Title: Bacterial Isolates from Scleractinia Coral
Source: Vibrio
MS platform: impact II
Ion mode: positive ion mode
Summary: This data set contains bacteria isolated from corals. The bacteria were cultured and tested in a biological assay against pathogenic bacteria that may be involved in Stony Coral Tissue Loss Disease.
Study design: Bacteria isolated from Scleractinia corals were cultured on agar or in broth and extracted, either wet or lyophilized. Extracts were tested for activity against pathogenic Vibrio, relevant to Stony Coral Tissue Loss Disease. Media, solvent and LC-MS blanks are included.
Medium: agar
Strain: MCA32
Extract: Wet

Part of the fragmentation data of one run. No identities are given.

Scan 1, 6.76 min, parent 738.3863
{86.096, 53}
{120.080, 99}
{203.121, 274}
{231.116, 211}
{738.385, 999}

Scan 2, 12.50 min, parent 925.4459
{112.077, 21}
{503.131, 117}
{648.319, 157}
{923.449, 76}
{925.444, 999}

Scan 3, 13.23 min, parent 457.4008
{70.065, 123}
{97.101, 39}
{116.071, 428}
{457.400, 999}

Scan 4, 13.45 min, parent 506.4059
{73.028, 24}
{104.107, 999}
{132.102, 200}
{506.404, 595}

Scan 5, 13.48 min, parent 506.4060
{73.028, 19}
{104.107, 999}
{132.102, 193}
{506.404, 593}

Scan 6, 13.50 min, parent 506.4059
{73.029, 19}
{104.107, 999}
{132.102, 175}
{506.405, 442}

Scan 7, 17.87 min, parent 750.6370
{70.065, 157}
{115.086, 999}
{201.124, 34}
{750.635, 614}

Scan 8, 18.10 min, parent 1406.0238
{280.263, 43}
{549.487, 937}
{575.503, 954}
{690.505, 90}
{1406.019, 999}

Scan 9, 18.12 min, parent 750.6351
{70.065, 111}
{115.086, 999}
{141.067, 68}
{263.238, 43}
{750.635, 676}

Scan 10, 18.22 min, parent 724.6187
{70.065, 121}
{104.070, 46}
{115.086, 999}
{351.301, 103}
{724.619, 628}

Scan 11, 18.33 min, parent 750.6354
{70.065, 115}
{115.086, 999}
{141.067, 55}
{750.633, 637}

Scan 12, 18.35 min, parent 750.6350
{70.065, 137}
{115.086, 999}
{141.065, 80}
{359.308, 46}
{750.635, 675}

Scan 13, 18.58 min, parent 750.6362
{70.064, 132}
{115.086, 999}
{141.066, 54}
{377.317, 95}
{750.632, 678}

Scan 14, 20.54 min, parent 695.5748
{70.065, 127}
{115.086, 999}
{141.065, 56}
{319.274, 55}

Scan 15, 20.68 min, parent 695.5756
{70.065, 135}
{105.070, 43}
{115.086, 999}
{337.285, 55}

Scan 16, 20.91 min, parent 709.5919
{70.064, 130}
{104.071, 55}
{115.087, 999}
{141.066, 74}

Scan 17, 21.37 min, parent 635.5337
{70.065, 274}
{115.086, 999}
{159.075, 42}
{635.534, 299}

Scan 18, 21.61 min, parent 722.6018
{70.065, 111}
{104.070, 51}
{115.087, 999}
{722.605, 580}

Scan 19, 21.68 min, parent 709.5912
{70.065, 139}
{104.070, 42}
{115.087, 999}
{351.302, 60}

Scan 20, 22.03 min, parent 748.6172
{70.065, 115}
{115.086, 999}
{141.067, 55}
{748.617, 447}

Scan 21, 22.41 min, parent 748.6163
{70.064, 118}
{104.070, 38}
{115.086, 999}
{363.302, 70}
{748.617, 554}

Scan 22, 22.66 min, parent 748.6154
{70.065, 122}
{104.071, 50}
{115.086, 999}
{141.066, 59}
{748.619, 640}

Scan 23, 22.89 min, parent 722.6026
{70.065, 130}
{115.087, 999}
{337.286, 45}
{722.603, 635}

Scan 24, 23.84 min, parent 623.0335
{115.087, 999}
{393.972, 375}
{540.005, 719}

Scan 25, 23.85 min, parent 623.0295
{115.086, 999}
{413.978, 314}
{540.006, 830}
